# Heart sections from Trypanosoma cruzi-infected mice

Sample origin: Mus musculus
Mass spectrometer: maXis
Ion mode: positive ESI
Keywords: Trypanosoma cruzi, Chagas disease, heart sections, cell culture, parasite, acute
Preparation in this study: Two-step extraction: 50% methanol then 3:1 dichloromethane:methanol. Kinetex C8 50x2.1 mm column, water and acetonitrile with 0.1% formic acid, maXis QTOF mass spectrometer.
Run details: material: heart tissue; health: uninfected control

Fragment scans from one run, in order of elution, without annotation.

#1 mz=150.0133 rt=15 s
80.047 [116]
82.014 [334]
84.959 [113]
86.991 [1000]
89.908 [102]
90.994 [127]
100.028 [123]
101.025 [148]
105.005 [461]
107.951 [141]
110.007 [211]
117.013 [134]
118.035 [384]
119.039 [158]
123.012 [690]
127.000 [85]
128.015 [310]
139.040 [127]

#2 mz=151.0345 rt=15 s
82.014 [454]
83.014 [56]
86.992 [726]
87.991 [169]
88.991 [52]
95.058 [56]
96.990 [69]
97.986 [40]
100.024 [433]
105.002 [1000]
110.010 [260]
111.007 [53]
118.035 [423]
119.036 [125]
123.012 [919]
124.013 [85]
125.019 [52]
128.019 [360]
129.017 [124]
146.031 [290]

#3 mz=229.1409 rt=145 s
83.084 [38]
85.065 [38]
85.099 [40]
91.054 [74]
93.020 [39]
95.016 [39]
105.068 [52]
111.079 [36]
113.059 [37]
121.103 [101]
125.104 [36]
127.038 [44]
128.952 [56]
130.079 [44]
143.084 [55]
147.113 [36]
149.133 [36]
162.075 [39]
189.028 [83]
200.092 [40]
202.114 [43]
229.141 [1000]

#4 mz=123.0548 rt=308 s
78.033 [81]
80.049 [649]
123.056 [1000]

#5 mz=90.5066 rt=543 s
75.496 [1000]
76.496 [857]
85.503 [918]
86.001 [551]
88.004 [898]
